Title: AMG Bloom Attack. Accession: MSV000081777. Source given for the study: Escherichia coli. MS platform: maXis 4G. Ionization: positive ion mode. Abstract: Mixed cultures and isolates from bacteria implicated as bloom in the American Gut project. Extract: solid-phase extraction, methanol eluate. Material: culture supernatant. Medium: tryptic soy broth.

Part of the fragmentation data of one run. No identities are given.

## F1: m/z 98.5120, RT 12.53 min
Masse 86.005, Int. 4
Masse 87.005, Int. 58
Masse 87.969, Int. 4
Masse 88.015, Int. 8
Masse 88.952, Int. 4
Masse 89.939, Int. 5
Masse 95.011, Int. 15
Masse 96.010, Int. 100
Masse 96.087, Int. 7
Masse 97.009, Int. 19

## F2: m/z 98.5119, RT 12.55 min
Masse 87.004, Int. 71
Masse 90.007, Int. 4
Masse 95.013, Int. 4
Masse 96.009, Int. 100

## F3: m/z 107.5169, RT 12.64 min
Masse 74.976, Int. 16
Masse 79.017, Int. 21
Masse 86.007, Int. 100
Masse 87.007, Int. 21
Masse 95.012, Int. 58
Masse 95.031, Int. 16
Masse 96.008, Int. 26
Masse 99.945, Int. 19
Masse 103.940, Int. 19

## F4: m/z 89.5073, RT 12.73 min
Masse 77.998, Int. 5
Masse 86.006, Int. 6
Masse 87.004, Int. 100

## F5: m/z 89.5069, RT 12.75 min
Masse 77.996, Int. 4
Masse 87.004, Int. 100

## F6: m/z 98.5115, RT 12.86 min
Masse 78.002, Int. 9
Masse 86.005, Int. 4
Masse 87.004, Int. 100
Masse 96.009, Int. 66
Masse 97.004, Int. 4

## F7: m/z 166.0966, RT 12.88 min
Masse 84.960, Int. 100
Masse 88.946, Int. 7
Masse 123.035, Int. 7
Masse 123.092, Int. 11
Masse 124.084, Int. 6
Masse 125.979, Int. 9
Masse 133.063, Int. 7
Masse 139.125, Int. 17
Masse 142.954, Int. 6
Masse 142.970, Int. 7
Masse 143.996, Int. 33
Masse 144.986, Int. 9
Masse 147.089, Int. 6
Masse 156.043, Int. 8
Masse 156.945, Int. 7
Masse 156.987, Int. 6
Masse 162.010, Int. 6
Masse 166.095, Int. 17

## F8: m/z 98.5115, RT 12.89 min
Masse 77.997, Int. 5
Masse 87.004, Int. 100
Masse 88.951, Int. 4
Masse 89.967, Int. 5
Masse 95.007, Int. 7
Masse 95.032, Int. 4
Masse 96.009, Int. 42
Masse 97.009, Int. 7

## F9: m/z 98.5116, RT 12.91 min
Masse 77.997, Int. 7
Masse 81.935, Int. 6
Masse 87.004, Int. 100
Masse 87.071, Int. 10
Masse 90.947, Int. 5
Masse 95.013, Int. 9
Masse 96.007, Int. 76

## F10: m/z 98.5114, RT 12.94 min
Masse 86.007, Int. 20
Masse 86.062, Int. 6
Masse 87.004, Int. 100
Masse 88.025, Int. 11
Masse 95.011, Int. 9
Masse 96.010, Int. 71
Masse 96.078, Int. 6
Masse 96.118, Int. 7
Masse 97.009, Int. 10

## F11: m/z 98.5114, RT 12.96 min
Masse 87.003, Int. 100
Masse 95.007, Int. 8
Masse 96.010, Int. 70

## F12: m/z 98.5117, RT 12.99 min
Masse 77.996, Int. 11
Masse 87.003, Int. 94
Masse 95.988, Int. 18
Masse 96.009, Int. 100
Masse 96.064, Int. 5

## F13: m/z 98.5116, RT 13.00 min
Masse 86.969, Int. 6
Masse 87.004, Int. 71
Masse 87.072, Int. 3
Masse 96.009, Int. 100
